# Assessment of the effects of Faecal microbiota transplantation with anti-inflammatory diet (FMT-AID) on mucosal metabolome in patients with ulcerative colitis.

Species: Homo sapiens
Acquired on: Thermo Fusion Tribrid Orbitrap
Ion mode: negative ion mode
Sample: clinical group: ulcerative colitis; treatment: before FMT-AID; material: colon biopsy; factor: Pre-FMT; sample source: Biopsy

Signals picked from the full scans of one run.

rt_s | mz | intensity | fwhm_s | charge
610 | 448.3070 | 7.9e4 | 12 | 1
610 | 379.1578 | 7.5e4 | 21 | 1
610 | 389.2370 | 5.8e4 | 12 | -
610 | 483.3327 | 5.7e4 | 7 | -
610 | 349.2384 | 3.8e4 | 12 | -
610 | 257.2124 | 3.6e4 | 11 | -
610 | 91.0127 | 3.2e4 | 14 | -
610 | 459.2731 | 3.2e4 | 11 | -
610 | 357.1685 | 2.3e4 | 62 | -
610 | 506.1967 | 1.9e4 | 21 | -
610 | 267.1967 | 1.9e4 | 30 | -
610 | 291.1643 | 1.7e4 | 21 | -
610 | 325.1956 | 1.5e4 | 21 | -
610 | 255.1967 | 1.5e4 | 21 | -
610 | 477.3228 | 1.5e4 | 18 | -
610 | 311.1788 | 1.3e4 | 12 | -
610 | 441.2504 | 1.2e4 | 12 | -
610 | 100.9258 | 1.1e4 | 55 | -
610 | 542.3127 | 1.1e4 | 9 | -
612 | 453.2860 | 1.1e5 | 9 | 1
612 | 402.3590 | 6.1e4 | 9 | -
612 | 407.2804 | 5.7e4 | 11 | 1
612 | 327.1916 | 4.1e4 | 77 | -
612 | 415.2704 | 3.2e4 | 7 | -
612 | 470.3488 | 3.0e4 | 9 | -
612 | 466.1665 | 2.7e4 | 14 | -
612 | 377.2102 | 2.1e4 | 9 | -
612 | 302.6336 | 1.9e4 | 69 | -
612 | 534.3570 | 1.6e4 | 27 | -
612 | 342.1993 | 1.6e4 | 66 | -
612 | 182.0458 | 1.1e4 | 23 | -
612 | 169.0870 | 1.0e4 | 37 | -
612 | 325.1204 | 9.5e3 | 25 | -
612 | 242.1763 | 9.5e3 | 20 | -
613 | 327.1802 | 1.1e5 | 80 | 1
613 | 281.2124 | 1.0e5 | 7 | -
613 | 315.1967 | 7.3e4 | 11 | -
613 | 371.1996 | 5.0e4 | 9 | -
613 | 215.1653 | 4.4e4 | 7 | -
613 | 393.1719 | 3.4e4 | 66 | -
613 | 328.1622 | 3.0e4 | 75 | -
613 | 427.1639 | 2.7e4 | 14 | -
613 | 325.1730 | 1.7e4 | 68 | -
613 | 311.1581 | 1.7e4 | 14 | -
613 | 589.3353 | 1.5e4 | 9 | -
613 | 283.1375 | 1.5e4 | 55 | -
613 | 429.1591 | 1.4e4 | 7 | -
613 | 353.1796 | 1.3e4 | 80 | -
613 | 311.1788 | 1.1e4 | 12 | -
613 | 510.2532 | 1.0e4 | 16 | -
613 | 130.9412 | 8.9e3 | 20 | -
615 | 619.2893 | 9.5e4 | 62 | -
615 | 467.3492 | 8.0e4 | 7 | -
615 | 337.2386 | 6.1e4 | 23 | 1
615 | 514.2787 | 5.9e4 | 110 | -
615 | 299.1490 | 5.4e4 | 62 | -
615 | 471.2423 | 5.1e4 | 64 | -
615 | 827.5647 | 4.7e4 | 45 | -
615 | 580.4949 | 3.4e4 | 20 | 1
615 | 353.2157 | 2.8e4 | 41 | -
615 | 520.3775 | 2.1e4 | 45 | -
615 | 408.1611 | 1.9e4 | 14 | -
615 | 175.0783 | 1.8e4 | 219 | -
615 | 557.2889 | 1.5e4 | 59 | -
615 | 815.5538 | 1.4e4 | 30 | -
615 | 555.2732 | 1.4e4 | 59 | -
615 | 433.2362 | 1.3e4 | 20 | -
615 | 452.3154 | 1.2e4 | 7 | -
615 | 482.3032 | 1.2e4 | 50 | -
615 | 568.4951 | 1.2e4 | 14 | -
615 | 232.9319 | 1.2e4 | 143 | -
615 | 493.3174 | 1.1e4 | 9 | -
615 | 342.1830 | 1.1e4 | 36 | -
617 | 451.3543 | 1.2e5 | 7 | 1
617 | 380.2209 | 5.8e4 | 9 | -
617 | 276.1971 | 5.2e4 | 7 | -
617 | 477.2497 | 4.8e4 | 11 | -
617 | 363.2543 | 4.5e4 | 11 | -
617 | 173.5390 | 4.1e4 | 11 | -
617 | 229.1810 | 4.1e4 | 14 | -
617 | 571.2890 | 4.0e4 | 62 | -
617 | 305.2123 | 3.1e4 | 9 | -
617 | 355.1951 | 2.5e4 | 64 | -
617 | 540.3311 | 2.0e4 | 28 | -
617 | 511.3043 | 1.9e4 | 64 | -
617 | 621.3062 | 1.8e4 | 52 | -
617 | 189.9315 | 1.5e4 | 52 | -
617 | 410.2315 | 1.3e4 | 7 | -
617 | 495.3328 | 1.1e4 | 20 | -
617 | 226.9660 | 1.1e4 | 30 | -
617 | 304.9143 | 1.1e4 | 23 | -
619 | 383.2229 | 6.3e4 | 9 | -
619 | 361.2382 | 5.7e4 | 16 | 1
619 | 309.2073 | 5.0e4 | 20 | -
619 | 497.3486 | 4.8e4 | 12 | -
619 | 597.3050 | 4.5e4 | 48 | -
619 | 385.1998 | 3.4e4 | 7 | -
619 | 776.5452 | 2.7e4 | 50 | 1
619 | 297.2075 | 1.7e4 | 12 | -
619 | 885.5505 | 1.3e4 | 11 | -
619 | 546.2828 | 1.2e4 | 43 | -
619 | 138.0195 | 1.1e4 | 32 | -
619 | 395.2628 | 1.1e4 | 52 | -
619 | 316.9479 | 1.0e4 | 9 | -
619 | 164.9272 | 9.6e3 | 18 | -
619 | 520.2685 | 8.5e3 | 14 | -
621 | 266.1514 | 1.1e5 | 87 | -
621 | 231.9318 | 9.5e4 | 159 | -
621 | 285.2073 | 7.7e4 | 9 | -
621 | 509.2886 | 6.1e4 | 135 | -
621 | 415.2257 | 3.8e4 | 64 | -
621 | 165.0407 | 3.4e4 | 7 | -
621 | 377.2731 | 3.3e4 | 61 | -
621 | 620.2926 | 2.9e4 | 50 | -
621 | 353.2007 | 2.9e4 | 89 | -
621 | 173.9261 | 2.8e4 | 30 | -
621 | 241.1810 | 2.8e4 | 12 | -
621 | 148.9187 | 2.2e4 | 43 | -
621 | 337.1844 | 1.9e4 | 61 | -
621 | 309.1533 | 1.8e4 | 62 | -
621 | 365.1405 | 1.8e4 | 71 | -
621 | 407.1875 | 1.7e4 | 39 | -
621 | 484.2765 | 1.6e4 | 62 | -
621 | 356.9793 | 1.5e4 | 14 | -
621 | 260.9165 | 1.4e4 | 46 | -
621 | 199.0976 | 1.2e4 | 62 | -
621 | 178.9489 | 1.2e4 | 28 | -
621 | 333.1355 | 1.0e4 | 14 | -
622 | 748.5697 | 1.1e5 | 34 | -
622 | 391.2257 | 1.0e5 | 119 | -
622 | 826.5614 | 9.7e4 | 46 | -
622 | 192.9288 | 8.7e4 | 43 | -
622 | 854.5927 | 6.4e4 | 45 | 1
622 | 418.2447 | 4.6e4 | 114 | -
622 | 194.9243 | 3.4e4 | 41 | -
622 | 327.1639 | 3.1e4 | 91 | -
622 | 828.5769 | 2.9e4 | 46 | -
622 | 523.2875 | 2.0e4 | 62 | -
622 | 472.2459 | 1.8e4 | 48 | -
622 | 369.2283 | 1.8e4 | 12 | -
622 | 339.2540 | 1.7e4 | 23 | -
622 | 276.1721 | 1.7e4 | 84 | -
622 | 325.1957 | 1.6e4 | 18 | -
622 | 102.9333 | 1.6e4 | 36 | -
622 | 852.5773 | 1.5e4 | 39 | -
622 | 177.0404 | 1.2e4 | 43 | -
622 | 402.2497 | 1.2e4 | 50 | -
622 | 832.5988 | 8.6e3 | 20 | -
622 | 72.9929 | 7.9e3 | 12 | -
624 | 408.3121 | 4.3e4 | 7 | -
624 | 277.1810 | 3.8e4 | 11 | -
624 | 339.2152 | 3.7e4 | 7 | -
624 | 328.6640 | 1.4e4 | 53 | -
624 | 198.9316 | 1.3e4 | 32 | -
626 | 536.2995 | 8.0e4 | 14 | 1
626 | 207.1027 | 2.5e4 | 16 | -
626 | 129.9362 | 2.0e4 | 27 | -
626 | 381.2648 | 1.9e4 | 9 | -
626 | 341.2698 | 1.7e4 | 11 | -
626 | 287.2230 | 1.6e4 | 9 | -
628 | 376.1556 | 5.8e4 | 7 | -
630 | 301.2175 | 9.1e4 | 7 | -
630 | 355.2047 | 6.1e4 | 7 | -
630 | 856.7410 | 3.3e4 | 5 | -
631 | 378.2418 | 2.7e4 | 12 | -
631 | 297.1627 | 1.4e4 | 9 | -
631 | 323.2230 | 1.4e4 | 14 | -
631 | 566.3468 | 1.3e4 | 30 | -
633 | 743.4130 | 9.2e4 | 7 | 1
633 | 243.1967 | 4.6e4 | 7 | -
633 | 403.2620 | 3.2e4 | 110 | -
633 | 698.5136 | 2.8e4 | 50 | 1
633 | 786.5298 | 1.7e4 | 23 | -
633 | 448.2472 | 1.7e4 | 12 | -
633 | 626.5370 | 1.6e4 | 27 | -
633 | 829.5812 | 1.5e4 | 59 | -
633 | 800.5455 | 1.3e4 | 34 | -
633 | 453.3224 | 1.1e4 | 12 | -
635 | 522.2839 | 7.5e4 | 64 | -
635 | 375.2307 | 6.3e4 | 112 | -
635 | 323.1716 | 5.8e4 | 7 | -
635 | 358.1450 | 3.8e4 | 5 | -
635 | 750.5285 | 2.8e4 | 36 | -
635 | 407.2570 | 2.7e4 | 46 | -
635 | 299.2229 | 2.3e4 | 16 | -
635 | 314.1679 | 2.1e4 | 77 | -
635 | 283.2281 | 2.0e4 | 23 | -
635 | 531.2731 | 1.9e4 | 80 | -
635 | 409.2723 | 1.7e4 | 18 | -
635 | 479.3381 | 1.5e4 | 41 | -
635 | 115.9225 | 1.4e4 | 27 | -
635 | 598.3082 | 1.3e4 | 59 | -
635 | 100.9349 | 1.2e4 | 21 | -
635 | 123.0086 | 1.2e4 | 16 | -
635 | 399.2308 | 1.1e4 | 16 | -
635 | 824.5459 | 1.0e4 | 14 | -
635 | 119.0348 | 9.9e3 | 41 | -
637 | 586.3153 | 1.1e5 | 9 | -
637 | 275.1689 | 1.0e5 | 62 | -
637 | 305.1760 | 7.5e4 | 14 | 1
637 | 285.2437 | 5.1e4 | 11 | -
637 | 341.1794 | 5.1e4 | 93 | -
637 | 481.2996 | 4.2e4 | 55 | -
637 | 313.1759 | 3.6e4 | 71 | -
637 | 653.3451 | 3.5e4 | 11 | -
637 | 365.2311 | 2.0e4 | 9 | -
637 | 303.2004 | 1.7e4 | 59 | -
637 | 429.1740 | 1.6e4 | 9 | -
637 | 294.1833 | 1.6e4 | 64 | -
637 | 523.3645 | 1.5e4 | 11 | -
637 | 311.1582 | 1.5e4 | 16 | -
637 | 397.2265 | 1.4e4 | 80 | -
637 | 738.5088 | 1.3e4 | 30 | -
637 | 329.2699 | 1.1e4 | 9 | -
637 | 885.5510 | 9.6e3 | 34 | -
637 | 333.2446 | 8.1e3 | 14 | -
638 | 427.2622 | 5.5e4 | 7 | -
638 | 355.3219 | 2.4e4 | 14 | -
638 | 542.3127 | 2.0e4 | 16 | -
638 | 556.3262 | 1.7e4 | 7 | -
640 | 360.1607 | 6.4e4 | 7 | -
640 | 325.1956 | 1.5e4 | 14 | -
640 | 550.3152 | 1.4e4 | 11 | -
640 | 856.6040 | 1.2e4 | 30 | -
640 | 327.2332 | 1.0e4 | 9 | -
642 | 606.3028 | 1.0e5 | 9 | 1
642 | 528.2866 | 5.3e4 | 7 | -
642 | 624.2613 | 2.4e4 | 7 | -
642 | 503.2655 | 2.0e4 | 52 | -
644 | 481.3537 | 3.6e4 | 18 | 1
644 | 518.2502 | 3.5e4 | 7 | -
644 | 325.2384 | 2.4e4 | 12 | -
644 | 117.9248 | 1.3e4 | 25 | -
644 | 72.9929 | 8.7e3 | 9 | -
646 | 243.1967 | 8.1e4 | 9 | -
646 | 668.4568 | 8.0e4 | 25 | 1
646 | 568.2660 | 4.3e4 | 18 | 1
646 | 395.2441 | 3.0e4 | 7 | -
646 | 500.2991 | 1.7e4 | 16 | -
646 | 333.1841 | 1.7e4 | 7 | -
646 | 325.1753 | 1.5e4 | 36 | -
646 | 300.1525 | 9.9e3 | 16 | -
646 | 130.9469 | 9.6e3 | 50 | -
647 | 313.1646 | 1.0e5 | 84 | -
647 | 572.4817 | 9.4e4 | 25 | 1
647 | 317.2124 | 9.1e4 | 11 | 1
647 | 599.5008 | 5.2e4 | 27 | 1
647 | 532.3023 | 3.2e4 | 11 | -
647 | 377.2465 | 2.2e4 | 62 | -
647 | 464.3343 | 1.7e4 | 11 | -
647 | 134.8945 | 1.6e4 | 27 | -
647 | 363.2544 | 1.5e4 | 9 | -
647 | 405.1741 | 1.5e4 | 7 | -
647 | 284.2234 | 1.5e4 | 7 | -
647 | 297.1629 | 1.4e4 | 27 | -
647 | 259.0284 | 1.2e4 | 50 | -
647 | 384.1610 | 1.0e4 | 9 | -
647 | 168.0302 | 8.4e3 | 14 | -
649 | 305.2488 | 1.1e5 | 14 | 1
649 | 313.2386 | 7.5e4 | 9 | -
649 | 355.1584 | 5.0e4 | 11 | -
649 | 285.1263 | 4.0e4 | 77 | -
649 | 554.4794 | 3.7e4 | 20 | 1
649 | 442.1667 | 3.1e4 | 16 | -
649 | 257.2124 | 3.1e4 | 12 | -
649 | 367.2313 | 2.6e4 | 61 | -
649 | 353.2159 | 2.5e4 | 21 | -
649 | 249.1532 | 2.1e4 | 66 | -
649 | 381.2471 | 2.0e4 | 61 | -
649 | 311.1795 | 1.6e4 | 44 | -
649 | 351.2542 | 1.5e4 | 21 | -
651 | 323.2594 | 1.2e5 | 7 | -
651 | 255.2331 | 9.7e4 | 16 | 1
651 | 447.3329 | 5.4e4 | 12 | 1
651 | 299.2230 | 4.5e4 | 16 | -
651 | 584.5168 | 4.2e4 | 52 | -
651 | 371.3169 | 4.1e4 | 7 | -
651 | 496.3412 | 3.5e4 | 14 | -
651 | 321.2203 | 1.1e4 | 75 | -
651 | 433.2363 | 1.0e4 | 30 | -
653 | 554.3020 | 9.4e4 | 9 | 1
653 | 711.4233 | 7.9e4 | 14 | 1
653 | 528.3309 | 5.1e4 | 9 | 1
653 | 333.2206 | 4.7e4 | 9 | -
653 | 650.2769 | 4.2e4 | 7 | -
653 | 636.2617 | 2.5e4 | 7 | -
653 | 301.2386 | 2.0e4 | 14 | -
653 | 494.3258 | 1.7e4 | 12 | -
653 | 421.2724 | 1.3e4 | 105 | -
653 | 133.0141 | 1.2e4 | 59 | -
654 | 529.2809 | 9.3e4 | 7 | 1
654 | 458.2679 | 5.4e4 | 11 | -
654 | 504.3098 | 5.1e4 | 11 | -
654 | 489.2861 | 4.3e4 | 20 | 1
654 | 564.4767 | 2.8e4 | 7 | -
654 | 367.2465 | 2.5e4 | 11 | -
654 | 476.2978 | 2.4e4 | 7 | -
656 | 636.5324 | 9.7e4 | 9 | 1
656 | 544.2665 | 4.2e4 | 11 | -
656 | 727.4184 | 3.2e4 | 11 | 1
656 | 722.4788 | 2.3e4 | 7 | -
658 | 173.5390 | 6.5e4 | 9 | -
658 | 492.3462 | 3.4e4 | 20 | -
658 | 339.1735 | 1.7e4 | 94 | -
658 | 351.1867 | 9.1e3 | 7 | -
660 | 365.2699 | 4.9e4 | 7 | -
660 | 401.2464 | 4.5e4 | 112 | -
660 | 91.0129 | 3.2e4 | 27 | -
660 | 635.4796 | 2.3e4 | 7 | -
660 | 554.3833 | 1.8e4 | 11 | -
660 | 339.2540 | 1.6e4 | 14 | -
660 | 724.5305 | 1.4e4 | 62 | -
660 | 394.3326 | 1.4e4 | 14 | -
660 | 185.1183 | 1.3e4 | 71 | -
660 | 746.5138 | 1.3e4 | 62 | -
660 | 115.9227 | 1.0e4 | 32 | -
660 | 100.9353 | 9.9e3 | 16 | -
660 | 738.5092 | 9.1e3 | 14 | -
660 | 333.2684 | 8.8e3 | 23 | -
660 | 345.2649 | 8.6e3 | 7 | -
660 | 189.0028 | 8.5e3 | 20 | -
662 | 748.5294 | 1.2e5 | 50 | 1
662 | 473.2827 | 8.3e4 | 107 | 1
662 | 449.2676 | 5.5e4 | 110 | -
662 | 778.5613 | 3.7e4 | 28 | 1
662 | 546.3932 | 3.4e4 | 34 | 1
662 | 423.2519 | 3.3e4 | 112 | -
662 | 716.5242 | 2.9e4 | 71 | 1
662 | 749.5723 | 2.5e4 | 12 | -
662 | 806.5831 | 2.3e4 | 44 | -
662 | 392.2291 | 2.3e4 | 116 | -
662 | 470.1978 | 2.0e4 | 9 | -
662 | 383.1897 | 2.0e4 | 12 | -
662 | 435.2881 | 1.9e4 | 105 | -
662 | 726.5452 | 1.8e4 | 12 | -
662 | 463.3434 | 1.6e4 | 30 | -
662 | 700.5299 | 1.6e4 | 78 | -
662 | 507.3694 | 1.5e4 | 34 | -
662 | 461.3274 | 1.4e4 | 34 | -
662 | 433.2725 | 1.4e4 | 94 | -
662 | 465.3586 | 1.4e4 | 32 | -
662 | 389.2700 | 1.3e4 | 11 | -
662 | 447.2518 | 1.2e4 | 105 | -
662 | 515.2816 | 1.2e4 | 41 | -
662 | 84.9905 | 1.2e4 | 246 | -
662 | 736.5296 | 1.2e4 | 73 | -
662 | 489.3586 | 1.1e4 | 43 | -
662 | 772.5283 | 1.0e4 | 12 | -
662 | 768.5559 | 1.0e4 | 46 | -
662 | 169.0869 | 9.7e3 | 16 | -
662 | 102.9333 | 9.7e3 | 9 | -
662 | 535.4015 | 8.8e3 | 23 | -
662 | 246.0751 | 8.4e3 | 9 | -
663 | 490.3305 | 9.2e4 | 16 | 1
663 | 283.2644 | 5.0e4 | 20 | -
663 | 568.4945 | 1.9e4 | 20 | -
663 | 667.4429 | 1.9e4 | 18 | -
663 | 251.0926 | 1.4e4 | 112 | -
663 | 775.5492 | 1.4e4 | 82 | -
663 | 381.3377 | 1.3e4 | 25 | -
663 | 773.5340 | 9.2e3 | 27 | -
663 | 140.0352 | 7.9e3 | 12 | -
665 | 626.2769 | 6.4e4 | 12 | 1
665 | 257.2124 | 3.8e4 | 11 | -
665 | 540.3622 | 3.6e4 | 14 | 1
665 | 612.2615 | 3.1e4 | 14 | 1
665 | 540.3692 | 2.5e4 | 9 | -
665 | 584.3570 | 2.4e4 | 9 | -
665 | 538.9515 | 8.8e3 | 7 | -
665 | 325.2752 | 8.2e3 | 14 | -
667 | 135.0823 | 2.8e4 | 9 | -
667 | 541.3589 | 2.7e4 | 9 | -
667 | 135.0839 | 1.5e4 | 9 | -
667 | 135.3331 | 1.0e4 | 7 | -
667 | 820.5182 | 8.1e3 | 9 | -
669 | 947.6120 | 6.8e4 | 7 | -
669 | 271.2281 | 6.6e4 | 9 | -
669 | 540.1862 | 2.8e4 | 11 | -
669 | 452.3026 | 1.9e4 | 7 | -
669 | 284.2678 | 1.5e4 | 11 | -
669 | 412.2859 | 1.3e4 | 60 | -
669 | 329.2699 | 9.7e3 | 20 | -
670 | 295.2280 | 9.0e4 | 9 | -
670 | 653.4060 | 6.8e4 | 9 | 1
670 | 513.3225 | 5.3e4 | 9 | 1
670 | 368.2808 | 3.5e4 | 9 | -
670 | 552.2044 | 2.5e4 | 7 | -
670 | 617.4180 | 1.7e4 | 11 | -
670 | 973.6280 | 1.5e4 | 12 | -
670 | 313.2751 | 1.2e4 | 9 | -
670 | 453.2629 | 1.1e4 | 27 | -
670 | 263.1654 | 6.9e3 | 16 | -
672 | 485.2827 | 7.0e4 | 105 | 1
672 | 520.2660 | 6.8e4 | 9 | -
672 | 299.0311 | 4.8e4 | 78 | -
672 | 512.3364 | 3.2e4 | 7 | -
672 | 375.2904 | 2.2e4 | 7 | -
672 | 381.1741 | 2.1e4 | 14 | -
672 | 578.3464 | 1.6e4 | 7 | -
672 | 227.0481 | 1.2e4 | 21 | -
